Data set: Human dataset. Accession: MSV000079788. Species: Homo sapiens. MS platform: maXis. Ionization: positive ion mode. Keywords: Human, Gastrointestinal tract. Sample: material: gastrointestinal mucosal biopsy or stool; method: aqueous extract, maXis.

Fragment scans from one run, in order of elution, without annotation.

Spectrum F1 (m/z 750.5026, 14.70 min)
m/z 103.0767 | int 131; m/z 138.9100 | int 139; m/z 166.0869 | int 129; m/z 249.1120 | int 135; m/z 294.7180 | int 142; m/z 309.1515 | int 131; m/z 344.3659 | int 125; m/z 380.2363 | int 144; m/z 397.2376 | int 129; m/z 438.3073 | int 133; m/z 504.3266 | int 173; m/z 572.7065 | int 133; m/z 687.8013 | int 154; m/z 697.4492 | int 150; m/z 698.4692 | int 127; m/z 710.7318 | int 200; m/z 710.9727 | int 148; m/z 711.2365 | int 206; m/z 716.4775 | int 137; m/z 719.0795 | int 250; m/z 725.8193 | int 173; m/z 734.2835 | int 140; m/z 739.4536 | int 127; m/z 747.2640 | int 135; m/z 747.5004 | int 131; m/z 748.2394 | int 133; m/z 748.4919 | int 248; m/z 750.5074 | int 999

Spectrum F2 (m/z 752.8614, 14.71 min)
m/z 351.2234 | int 684; m/z 371.2286 | int 497; m/z 389.2530 | int 512; m/z 403.2452 | int 355; m/z 410.2733 | int 365; m/z 453.2809 | int 370; m/z 467.3250 | int 390; m/z 496.3298 | int 745; m/z 591.5529 | int 406; m/z 620.4317 | int 365; m/z 680.4824 | int 416; m/z 710.9415 | int 360; m/z 710.9758 | int 563; m/z 711.4639 | int 609; m/z 726.1002 | int 370; m/z 730.8254 | int 390; m/z 732.9844 | int 740; m/z 733.4964 | int 360; m/z 735.9995 | int 370; m/z 749.5159 | int 370; m/z 750.2625 | int 654; m/z 750.4775 | int 482; m/z 750.5135 | int 801; m/z 750.8459 | int 999; m/z 750.9039 | int 355; m/z 751.0814 | int 583; m/z 751.1787 | int 796; m/z 751.2940 | int 568

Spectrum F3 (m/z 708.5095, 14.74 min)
m/z 117.0965 | int 103; m/z 151.0445 | int 60; m/z 215.1392 | int 96; m/z 437.2857 | int 63; m/z 439.2007 | int 140; m/z 440.2176 | int 82; m/z 447.2846 | int 66; m/z 495.2661 | int 821; m/z 496.2660 | int 159; m/z 497.2749 | int 75; m/z 507.8293 | int 67; m/z 551.3289 | int 999; m/z 552.3297 | int 254; m/z 607.3890 | int 953; m/z 608.3935 | int 275; m/z 609.3914 | int 94; m/z 636.8830 | int 65; m/z 663.4538 | int 699; m/z 664.4515 | int 476; m/z 665.4612 | int 170; m/z 674.4369 | int 72; m/z 687.1475 | int 65; m/z 706.1439 | int 273; m/z 706.4781 | int 454; m/z 706.7466 | int 67; m/z 706.8149 | int 344; m/z 706.9857 | int 63; m/z 708.5153 | int 86

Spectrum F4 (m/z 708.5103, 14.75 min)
m/z 117.0912 | int 53; m/z 306.9088 | int 62; m/z 380.2359 | int 56; m/z 383.1466 | int 62; m/z 428.2889 | int 53; m/z 439.2014 | int 178; m/z 440.2109 | int 78; m/z 468.3172 | int 55; m/z 495.2636 | int 833; m/z 496.2698 | int 262; m/z 551.3274 | int 999; m/z 551.3924 | int 65; m/z 552.3283 | int 572; m/z 553.3297 | int 103; m/z 555.8948 | int 65; m/z 580.3373 | int 54; m/z 607.3898 | int 929; m/z 608.3934 | int 370; m/z 609.4024 | int 79; m/z 653.6769 | int 55; m/z 663.4493 | int 671; m/z 664.4567 | int 450; m/z 665.4607 | int 148; m/z 678.8163 | int 60; m/z 688.4437 | int 73; m/z 706.1507 | int 256; m/z 706.4737 | int 139; m/z 706.8149 | int 328

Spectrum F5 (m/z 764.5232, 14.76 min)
m/z 186.1227 | int 33; m/z 380.7367 | int 36; m/z 389.2626 | int 29; m/z 409.2657 | int 65; m/z 447.2870 | int 37; m/z 467.3035 | int 40; m/z 507.6677 | int 28; m/z 563.3792 | int 38; m/z 612.9190 | int 29; m/z 621.4161 | int 29; m/z 640.4135 | int 29; m/z 670.4422 | int 47; m/z 706.1647 | int 32; m/z 706.4724 | int 40; m/z 706.8196 | int 42; m/z 707.1335 | int 41; m/z 711.7860 | int 29; m/z 725.4997 | int 48; m/z 736.4794 | int 46; m/z 737.5080 | int 30; m/z 744.8339 | int 72; m/z 747.7563 | int 30; m/z 751.4888 | int 28; m/z 762.0042 | int 28; m/z 762.8228 | int 47; m/z 762.9176 | int 29; m/z 764.5208 | int 999

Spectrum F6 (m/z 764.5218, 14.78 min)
m/z 157.1152 | int 32; m/z 313.1954 | int 39; m/z 322.2002 | int 35; m/z 351.2160 | int 70; m/z 380.2397 | int 43; m/z 389.2578 | int 36; m/z 409.2635 | int 54; m/z 431.2841 | int 32; m/z 433.2661 | int 43; m/z 438.2789 | int 36; m/z 467.3068 | int 94; m/z 487.3201 | int 36; m/z 507.3222 | int 32; m/z 545.3667 | int 34; m/z 553.3400 | int 45; m/z 706.1406 | int 45; m/z 706.4858 | int 40; m/z 719.7245 | int 34; m/z 721.4501 | int 35; m/z 721.9748 | int 38; m/z 745.1733 | int 82; m/z 745.5115 | int 50; m/z 746.3689 | int 32; m/z 747.2881 | int 33; m/z 760.5246 | int 32; m/z 762.7234 | int 57; m/z 764.5197 | int 999

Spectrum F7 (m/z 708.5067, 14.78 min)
m/z 383.1334 | int 100; m/z 438.3056 | int 101; m/z 439.2113 | int 114; m/z 458.8190 | int 95; m/z 495.2694 | int 489; m/z 496.2676 | int 247; m/z 503.9926 | int 104; m/z 537.3344 | int 89; m/z 548.6639 | int 90; m/z 551.3259 | int 999; m/z 552.3190 | int 122; m/z 553.3280 | int 109; m/z 607.3912 | int 430; m/z 608.3790 | int 227; m/z 608.4111 | int 211; m/z 609.3816 | int 99; m/z 663.1752 | int 92; m/z 663.4511 | int 534; m/z 664.4572 | int 180; m/z 686.7812 | int 90; m/z 688.9663 | int 101; m/z 705.4836 | int 139; m/z 705.8566 | int 108; m/z 705.9830 | int 95; m/z 706.1498 | int 243; m/z 706.4796 | int 437; m/z 706.8084 | int 308; m/z 706.9582 | int 236

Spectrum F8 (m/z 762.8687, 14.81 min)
m/z 233.1760 | int 367; m/z 273.1837 | int 452; m/z 380.2429 | int 585; m/z 389.2455 | int 999; m/z 409.2722 | int 354; m/z 447.2919 | int 423; m/z 467.3072 | int 649; m/z 467.8120 | int 359; m/z 496.3203 | int 717; m/z 496.8200 | int 350; m/z 505.3321 | int 435; m/z 525.3524 | int 427; m/z 554.3654 | int 482; m/z 561.3491 | int 380; m/z 583.8823 | int 389; m/z 612.3977 | int 371; m/z 621.6656 | int 363; m/z 679.4476 | int 452; m/z 706.4752 | int 474; m/z 717.9687 | int 414; m/z 744.8633 | int 414; m/z 745.1838 | int 367; m/z 747.7466 | int 666; m/z 759.5128 | int 670; m/z 759.8260 | int 406; m/z 760.1780 | int 675; m/z 760.4623 | int 487; m/z 760.5018 | int 709

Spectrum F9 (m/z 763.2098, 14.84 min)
m/z 117.0890 | int 394; m/z 157.1221 | int 579; m/z 389.2479 | int 364; m/z 429.2725 | int 521; m/z 438.2856 | int 430; m/z 448.2864 | int 508; m/z 467.3070 | int 999; m/z 525.3380 | int 736; m/z 525.8313 | int 464; m/z 554.3721 | int 482; m/z 563.3932 | int 473; m/z 564.3732 | int 372; m/z 679.4583 | int 486; m/z 706.4811 | int 561; m/z 706.8176 | int 784; m/z 728.0728 | int 368; m/z 737.5084 | int 460; m/z 740.4979 | int 460; m/z 747.2634 | int 473; m/z 759.5259 | int 583; m/z 759.8484 | int 381; m/z 760.1788 | int 530; m/z 761.5082 | int 543

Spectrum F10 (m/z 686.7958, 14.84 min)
m/z 194.9995 | int 262; m/z 322.2133 | int 184; m/z 351.7170 | int 187; m/z 387.9117 | int 213; m/z 396.9280 | int 199; m/z 426.9473 | int 202; m/z 466.0090 | int 187; m/z 483.3043 | int 181; m/z 523.6613 | int 193; m/z 583.3924 | int 190; m/z 596.3882 | int 202; m/z 613.0472 | int 173; m/z 621.4181 | int 236; m/z 628.0589 | int 173; m/z 629.1118 | int 170; m/z 664.4882 | int 181; m/z 670.4011 | int 176; m/z 684.5269 | int 253; m/z 684.6935 | int 190; m/z 684.9800 | int 193; m/z 685.1794 | int 170; m/z 686.8027 | int 999

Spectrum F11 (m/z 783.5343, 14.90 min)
m/z 311.1493 | int 218; m/z 331.2095 | int 285; m/z 380.2509 | int 253; m/z 447.2848 | int 221; m/z 460.2914 | int 221; m/z 467.0882 | int 221; m/z 467.2934 | int 330; m/z 496.3412 | int 224; m/z 577.0295 | int 218; m/z 594.3878 | int 224; m/z 606.4133 | int 243; m/z 627.8947 | int 237; m/z 631.0604 | int 230; m/z 638.7529 | int 266; m/z 661.4550 | int 266; m/z 725.8428 | int 410; m/z 726.1582 | int 531; m/z 730.8252 | int 221; m/z 748.6863 | int 224; m/z 753.2854 | int 256; m/z 764.1823 | int 742; m/z 764.5118 | int 400; m/z 764.8640 | int 291; m/z 779.5186 | int 413; m/z 779.8319 | int 253; m/z 780.2109 | int 317; m/z 780.3105 | int 230; m/z 783.5435 | int 999

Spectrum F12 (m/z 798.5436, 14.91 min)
m/z 252.1114 | int 89; m/z 402.2593 | int 82; m/z 409.2830 | int 79; m/z 409.7743 | int 94; m/z 467.3174 | int 86; m/z 489.8259 | int 82; m/z 518.3558 | int 81; m/z 576.7000 | int 84; m/z 625.9216 | int 89; m/z 654.4207 | int 82; m/z 670.4789 | int 99; m/z 724.4960 | int 87; m/z 740.4986 | int 156; m/z 744.8403 | int 218; m/z 745.1746 | int 124; m/z 745.8498 | int 146; m/z 754.2364 | int 102; m/z 755.8989 | int 84; m/z 757.5084 | int 95; m/z 758.8099 | int 104; m/z 761.0071 | int 80; m/z 765.9288 | int 109; m/z 768.3266 | int 92; m/z 783.5497 | int 97; m/z 795.0397 | int 92; m/z 795.2739 | int 94; m/z 796.2579 | int 86; m/z 798.5492 | int 999

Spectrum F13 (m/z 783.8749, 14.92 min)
m/z 157.1066 | int 108; m/z 261.1271 | int 117; m/z 387.2343 | int 138; m/z 407.2964 | int 113; m/z 438.7981 | int 105; m/z 447.2878 | int 109; m/z 467.3293 | int 111; m/z 496.3245 | int 145; m/z 547.8492 | int 105; m/z 612.3867 | int 113; m/z 699.4690 | int 116; m/z 725.4865 | int 238; m/z 725.8421 | int 197; m/z 726.1401 | int 102; m/z 739.2860 | int 117; m/z 755.2260 | int 119; m/z 757.4099 | int 152; m/z 759.4377 | int 119; m/z 764.1906 | int 270; m/z 764.8635 | int 100; m/z 765.2211 | int 161; m/z 767.5820 | int 100; m/z 769.2978 | int 103; m/z 779.8105 | int 128; m/z 780.2654 | int 103; m/z 780.7162 | int 106; m/z 781.2617 | int 123; m/z 783.8685 | int 999

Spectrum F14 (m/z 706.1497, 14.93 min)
m/z 175.0324 | int 215; m/z 243.1610 | int 207; m/z 267.1759 | int 223; m/z 322.6955 | int 191; m/z 387.9042 | int 204; m/z 405.9199 | int 196; m/z 429.9549 | int 191; m/z 438.2798 | int 178; m/z 495.2672 | int 408; m/z 546.3735 | int 175; m/z 551.3245 | int 217; m/z 562.8523 | int 170; m/z 607.3865 | int 196; m/z 608.3853 | int 201; m/z 650.4505 | int 217; m/z 663.4422 | int 270; m/z 670.4480 | int 191; m/z 685.6892 | int 170; m/z 685.9531 | int 191; m/z 690.2408 | int 225; m/z 701.2334 | int 172; m/z 702.9601 | int 215; m/z 703.2091 | int 252; m/z 703.5964 | int 209; m/z 703.7188 | int 199; m/z 703.7917 | int 170; m/z 704.2365 | int 180; m/z 706.1476 | int 999

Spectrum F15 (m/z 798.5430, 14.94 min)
m/z 157.1225 | int 102; m/z 158.9604 | int 122; m/z 190.9025 | int 170; m/z 389.2459 | int 105; m/z 467.3019 | int 107; m/z 468.5433 | int 132; m/z 490.8198 | int 102; m/z 496.3081 | int 103; m/z 529.3380 | int 107; m/z 547.8771 | int 122; m/z 554.3781 | int 112; m/z 576.3749 | int 123; m/z 619.0098 | int 123; m/z 689.1069 | int 108; m/z 733.1084 | int 108; m/z 738.3771 | int 108; m/z 744.8317 | int 110; m/z 744.9900 | int 103; m/z 745.1696 | int 217; m/z 745.4929 | int 178; m/z 746.7180 | int 118; m/z 750.5242 | int 122; m/z 763.5017 | int 187; m/z 779.1826 | int 103; m/z 790.2601 | int 123; m/z 795.0261 | int 112; m/z 795.5299 | int 133; m/z 798.5513 | int 999

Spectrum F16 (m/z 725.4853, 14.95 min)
m/z 97.1061 | int 208; m/z 115.0757 | int 224; m/z 178.0575 | int 230; m/z 200.9594 | int 237; m/z 255.0556 | int 217; m/z 284.8226 | int 214; m/z 285.7993 | int 211; m/z 380.2325 | int 260; m/z 389.2547 | int 418; m/z 421.1936 | int 214; m/z 438.7772 | int 227; m/z 447.3028 | int 227; m/z 453.8073 | int 220; m/z 470.2853 | int 250; m/z 483.3266 | int 204; m/z 533.3383 | int 220; m/z 568.8789 | int 217; m/z 585.3878 | int 246; m/z 612.8999 | int 321; m/z 664.6888 | int 298; m/z 665.5409 | int 220; m/z 685.4258 | int 240; m/z 696.0466 | int 263; m/z 706.4764 | int 405; m/z 722.2609 | int 260; m/z 722.4953 | int 214; m/z 723.8854 | int 272; m/z 725.4918 | int 999

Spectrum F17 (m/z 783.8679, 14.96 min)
m/z 186.1326 | int 55; m/z 208.1319 | int 53; m/z 247.8258 | int 52; m/z 275.2315 | int 49; m/z 342.2181 | int 49; m/z 409.7662 | int 52; m/z 424.7545 | int 67; m/z 435.9427 | int 51; m/z 615.3658 | int 52; m/z 670.4582 | int 57; m/z 725.4886 | int 73; m/z 725.8107 | int 100; m/z 726.1664 | int 121; m/z 740.2614 | int 50; m/z 742.5303 | int 52; m/z 743.5072 | int 54; m/z 744.3594 | int 59; m/z 753.7007 | int 52; m/z 754.1105 | int 56; m/z 762.4966 | int 52; m/z 764.1836 | int 196; m/z 764.5286 | int 102; m/z 764.8619 | int 82; m/z 774.5616 | int 55; m/z 780.1271 | int 67; m/z 780.6942 | int 51; m/z 782.1852 | int 82; m/z 783.8701 | int 999

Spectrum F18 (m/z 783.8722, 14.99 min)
m/z 157.1190 | int 36; m/z 186.1248 | int 29; m/z 380.2457 | int 49; m/z 421.2833 | int 31; m/z 467.3127 | int 53; m/z 467.7979 | int 48; m/z 482.5742 | int 30; m/z 496.3261 | int 48; m/z 503.3342 | int 30; m/z 505.3246 | int 31; m/z 506.3498 | int 32; m/z 525.3572 | int 39; m/z 554.3714 | int 30; m/z 554.8713 | int 47; m/z 562.3423 | int 34; m/z 600.3806 | int 31; m/z 689.4390 | int 31; m/z 720.0296 | int 31; m/z 725.4869 | int 30; m/z 726.1667 | int 50; m/z 729.0293 | int 43; m/z 739.4680 | int 29; m/z 764.1746 | int 50; m/z 765.1871 | int 43; m/z 765.5517 | int 50; m/z 768.5139 | int 31; m/z 779.6490 | int 30; m/z 783.8665 | int 999

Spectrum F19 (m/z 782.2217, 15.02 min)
m/z 176.1320 | int 503; m/z 177.1239 | int 758; m/z 359.2705 | int 572; m/z 438.7769 | int 999; m/z 467.3050 | int 627; m/z 468.3045 | int 689; m/z 495.3183 | int 503; m/z 497.3312 | int 496; m/z 498.9081 | int 475; m/z 525.3439 | int 572; m/z 525.8568 | int 523; m/z 526.3535 | int 799; m/z 534.0092 | int 517; m/z 554.3658 | int 572; m/z 576.3698 | int 475; m/z 604.3877 | int 517; m/z 698.4741 | int 565; m/z 701.4543 | int 503; m/z 725.4928 | int 696; m/z 725.8320 | int 958; m/z 735.9667 | int 593; m/z 738.4964 | int 544; m/z 761.5393 | int 503; m/z 769.5198 | int 489; m/z 778.8575 | int 579; m/z 779.5383 | int 606; m/z 779.6923 | int 523; m/z 779.8621 | int 820

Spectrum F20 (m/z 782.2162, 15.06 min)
m/z 117.0923 | int 999; m/z 226.9610 | int 602; m/z 244.1737 | int 595; m/z 252.0260 | int 571; m/z 379.2526 | int 523; m/z 380.7494 | int 856; m/z 389.2477 | int 587; m/z 409.2683 | int 714; m/z 410.2842 | int 555; m/z 416.2780 | int 563; m/z 445.1954 | int 579; m/z 456.8054 | int 563; m/z 496.0850 | int 579; m/z 582.8779 | int 531; m/z 583.9103 | int 674; m/z 605.4384 | int 642; m/z 612.9228 | int 650; m/z 680.4615 | int 753; m/z 703.4672 | int 579; m/z 725.8292 | int 650; m/z 737.5390 | int 555; m/z 749.0878 | int 698; m/z 768.2960 | int 547; m/z 778.8714 | int 864; m/z 779.1997 | int 666; m/z 779.5216 | int 626; m/z 780.0474 | int 587; m/z 780.5280 | int 682

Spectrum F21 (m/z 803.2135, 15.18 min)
m/z 117.0934 | int 163; m/z 322.2092 | int 161; m/z 380.2480 | int 150; m/z 409.2651 | int 203; m/z 409.7821 | int 145; m/z 429.2616 | int 150; m/z 442.2606 | int 152; m/z 497.0161 | int 198; m/z 527.3842 | int 180; m/z 594.3876 | int 170; m/z 612.9312 | int 147; m/z 666.1053 | int 150; m/z 695.9988 | int 152; m/z 744.8505 | int 244; m/z 745.5020 | int 251; m/z 761.7254 | int 186; m/z 765.2564 | int 170; m/z 766.0494 | int 166; m/z 772.7954 | int 154; m/z 783.5307 | int 299; m/z 783.8761 | int 260; m/z 784.2019 | int 154; m/z 784.5279 | int 221; m/z 791.5749 | int 163; m/z 800.7445 | int 186; m/z 801.3036 | int 209; m/z 801.5470 | int 147; m/z 803.2153 | int 999

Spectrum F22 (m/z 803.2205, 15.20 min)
m/z 166.0894 | int 73; m/z 266.1843 | int 76; m/z 351.7133 | int 80; m/z 389.2418 | int 76; m/z 465.8931 | int 78; m/z 496.3279 | int 85; m/z 496.8389 | int 82; m/z 519.8292 | int 78; m/z 554.8585 | int 78; m/z 568.3613 | int 76; m/z 583.8860 | int 77; m/z 620.7090 | int 76; m/z 632.4137 | int 92; m/z 695.1014 | int 76; m/z 729.5021 | int 83; m/z 739.4858 | int 75; m/z 744.8618 | int 83; m/z 753.7082 | int 80; m/z 758.4951 | int 85; m/z 761.0451 | int 90; m/z 764.9868 | int 75; m/z 774.5004 | int 76; m/z 783.5169 | int 79; m/z 784.0785 | int 119; m/z 790.7749 | int 78; m/z 801.1282 | int 80; m/z 801.5267 | int 90; m/z 803.2166 | int 999

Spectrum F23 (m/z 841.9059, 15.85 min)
m/z 226.9579 | int 317; m/z 380.2438 | int 308; m/z 401.7642 | int 251; m/z 409.7636 | int 303; m/z 496.3286 | int 270; m/z 554.8647 | int 265; m/z 583.3907 | int 251; m/z 602.9579 | int 237; m/z 618.9896 | int 275; m/z 656.9479 | int 327; m/z 728.8732 | int 294; m/z 744.6306 | int 384; m/z 757.2723 | int 317; m/z 757.5079 | int 526; m/z 763.1053 | int 284; m/z 771.1255 | int 256; m/z 775.0599 | int 256; m/z 779.8988 | int 241; m/z 783.4933 | int 270; m/z 783.5770 | int 350; m/z 783.7831 | int 327; m/z 784.3961 | int 265; m/z 784.8811 | int 260; m/z 824.0644 | int 336; m/z 836.5430 | int 241; m/z 837.1302 | int 270; m/z 840.3291 | int 350; m/z 841.9158 | int 999

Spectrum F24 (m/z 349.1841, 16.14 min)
m/z 108.0492 | int 93; m/z 117.9607 | int 85; m/z 120.9603 | int 77; m/z 138.0855 | int 81; m/z 168.0367 | int 107; m/z 176.0343 | int 93; m/z 180.8782 | int 83; m/z 184.8937 | int 97; m/z 186.0836 | int 111; m/z 190.2084 | int 93; m/z 192.9327 | int 115; m/z 193.0101 | int 109; m/z 204.0632 | int 111; m/z 221.9043 | int 73; m/z 228.0896 | int 87; m/z 235.8980 | int 107; m/z 250.0173 | int 109; m/z 263.8968 | int 91; m/z 274.1165 | int 107; m/z 292.1338 | int 71; m/z 294.1305 | int 93; m/z 301.0414 | int 103; m/z 319.1158 | int 91; m/z 320.1548 | int 83; m/z 346.2999 | int 71; m/z 347.1819 | int 73; m/z 347.2450 | int 85; m/z 349.1866 | int 999

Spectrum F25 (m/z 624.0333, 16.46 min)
m/z 393.9692 | int 28; m/z 455.9863 | int 25; m/z 475.9930 | int 26; m/z 477.9889 | int 57; m/z 540.0052 | int 121; m/z 558.0164 | int 40; m/z 622.0284 | int 999; m/z 624.0312 | int 26

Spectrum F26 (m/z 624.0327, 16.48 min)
m/z 393.9692 | int 32; m/z 455.9867 | int 21; m/z 475.9915 | int 33; m/z 477.9874 | int 47; m/z 540.0052 | int 121; m/z 541.0086 | int 22; m/z 558.0144 | int 47; m/z 622.0290 | int 999; m/z 624.0313 | int 29

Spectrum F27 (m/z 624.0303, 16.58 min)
m/z 393.9688 | int 21; m/z 455.9863 | int 20; m/z 475.9889 | int 25; m/z 477.9859 | int 40; m/z 540.0048 | int 114; m/z 558.0140 | int 37; m/z 622.0284 | int 999; m/z 624.0302 | int 30

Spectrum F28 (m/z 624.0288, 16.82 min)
m/z 393.9689 | int 27; m/z 455.9850 | int 28; m/z 475.9917 | int 24; m/z 477.9877 | int 40; m/z 540.0042 | int 116; m/z 558.0144 | int 39; m/z 622.0286 | int 999; m/z 624.0309 | int 23

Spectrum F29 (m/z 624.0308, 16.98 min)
m/z 393.9688 | int 27; m/z 413.9754 | int 20; m/z 455.9844 | int 27; m/z 475.9918 | int 27; m/z 477.9877 | int 47; m/z 540.0043 | int 115; m/z 558.0134 | int 37; m/z 622.0281 | int 999; m/z 624.0294 | int 23

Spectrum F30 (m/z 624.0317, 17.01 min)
m/z 393.9684 | int 27; m/z 455.9853 | int 27; m/z 475.9920 | int 25; m/z 477.9880 | int 40; m/z 540.0040 | int 114; m/z 558.0150 | int 40; m/z 622.0282 | int 999; m/z 624.0327 | int 22
